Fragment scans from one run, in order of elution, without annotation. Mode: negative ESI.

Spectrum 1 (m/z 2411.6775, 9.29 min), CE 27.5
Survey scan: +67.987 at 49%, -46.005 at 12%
m/z 165.6670 : 357 | 279.2328 : 999 | 742.5498 : 970 | 854.1102 : 690 | 1292.2827 : 657 | 1418.5414 : 818 | 1472.5226 : 652 | 2158.2834 : 902 | 2169.3586 : 826.

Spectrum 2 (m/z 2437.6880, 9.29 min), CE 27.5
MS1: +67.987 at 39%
m/z 182.7016 : 253 | 190.4773 : 272 | 195.2773 : 315 | 237.0489 : 395 | 279.2337 : 999 | 394.6573 : 375 | 742.5540 : 433 | 768.5475 : 466 | 1764.8083 : 467 | 2301.6201 : 552.

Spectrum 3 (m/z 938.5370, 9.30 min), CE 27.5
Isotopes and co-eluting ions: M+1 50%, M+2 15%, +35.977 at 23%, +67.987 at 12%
m/z 91.9740 : 576 | 102.2880 : 111 | 112.9871 : 999 | 721.1693 : 136.

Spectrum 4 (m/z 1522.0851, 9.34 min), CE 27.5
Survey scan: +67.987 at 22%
m/z 140.0136 : 73 | 150.3204 : 50 | 187.4949 : 51 | 190.8637 : 61 | 255.2337 : 133 | 259.2414 : 68 | 281.2482 : 306 | 282.2518 : 94 | 303.2328 : 999 | 304.2376 : 279 | 435.1053 : 55 | 440.3427 : 63 | 478.2958 : 70 | 765.5333 : 78 | 962.1304 : 69.

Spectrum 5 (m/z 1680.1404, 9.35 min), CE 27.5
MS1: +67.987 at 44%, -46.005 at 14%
m/z 120.6751 : 322 | 128.5358 : 338 | 131.3568 : 278 | 133.9691 : 293 | 151.4908 : 328 | 179.8115 : 356 | 233.1676 : 372 | 255.5525 : 411 | 279.2337 : 999 | 306.3263 : 422 | 309.5903 : 449 | 342.0867 : 535 | 377.9148 : 426 | 931.6249 : 620 | 1117.8002 : 726.

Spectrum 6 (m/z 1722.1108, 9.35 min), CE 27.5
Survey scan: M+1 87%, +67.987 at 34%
m/z 122.9000 : 513 | 133.3027 : 513 | 135.8015 : 556 | 205.9102 : 690 | 279.2319 : 999 | 381.3509 : 836 | 449.0529 : 803 | 689.2006 : 970.

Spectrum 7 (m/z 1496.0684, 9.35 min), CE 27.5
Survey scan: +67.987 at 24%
m/z 125.8568 : 181 | 130.1315 : 176 | 255.2333 : 530 | 264.0512 : 201 | 303.2327 : 999 | 528.6439 : 246 | 550.6851 : 246 | 671.5844 : 228 | 903.2030 : 249 | 1106.0142 : 255 | 1371.6038 : 244.

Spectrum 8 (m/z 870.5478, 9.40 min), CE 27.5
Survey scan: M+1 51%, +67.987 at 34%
m/z 91.9717 : 77 | 91.9780 : 114 | 112.9871 : 999 | 116.8731 : 32 | 141.8626 : 32 | 206.9783 : 35 | 226.2641 : 33 | 279.2339 : 48 | 469.9944 : 42 | 718.1110 : 35.

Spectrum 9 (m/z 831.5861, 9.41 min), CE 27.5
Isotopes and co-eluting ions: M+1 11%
m/z 91.9779 : 183 | 203.8202 : 67 | 279.2339 : 663 | 280.2363 : 999 | 281.2419 : 622 | 282.2510 : 326 | 283.2550 : 213 | 528.4279 : 70 | 591.5400 : 74 | 661.5735 : 82.

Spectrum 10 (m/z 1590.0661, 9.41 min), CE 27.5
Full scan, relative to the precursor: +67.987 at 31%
m/z 123.4521 : 89 | 124.3032 : 102 | 192.3613 : 133 | 255.2320 : 167 | 274.6276 : 158 | 279.2329 : 176 | 281.2492 : 326 | 303.2337 : 999 | 325.4324 : 155 | 764.5272 : 357 | 770.1899 : 188 | 1016.5456 : 191 | 1069.2245 : 217 | 1124.9108 : 223 | 1305.4471 : 216 | 1384.5625 : 225.

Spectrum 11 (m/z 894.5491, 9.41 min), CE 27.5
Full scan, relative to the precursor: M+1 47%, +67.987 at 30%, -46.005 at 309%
m/z 91.9726 : 562 | 91.9789 : 398 | 112.9867 : 999 | 119.0474 : 199 | 153.1603 : 189 | 180.1596 : 196 | 626.1810 : 228 | 797.1309 : 201 | 890.4590 : 248.

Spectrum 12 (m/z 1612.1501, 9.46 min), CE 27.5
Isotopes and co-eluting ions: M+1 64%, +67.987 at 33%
m/z 116.4879 : 72 | 125.6322 : 67 | 125.6831 : 64 | 134.1518 : 74 | 147.8328 : 76 | 255.2328 : 334 | 256.2373 : 137 | 279.2324 : 999 | 280.2374 : 263 | 281.2487 : 115 | 329.2495 : 225 | 330.2540 : 130 | 435.7386 : 144.

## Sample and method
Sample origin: Mus musculus
Mass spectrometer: Thermo Q Exactive Orbitrap
Material: blood plasma
Medium: high-fat diet
Treatment: dimethyl fumarate
Run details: diet: HFD; chromatography: Reversed phase; Thermo Acclaim C30 (150 x 2.1mm,3um); sample source: Plasma
Title: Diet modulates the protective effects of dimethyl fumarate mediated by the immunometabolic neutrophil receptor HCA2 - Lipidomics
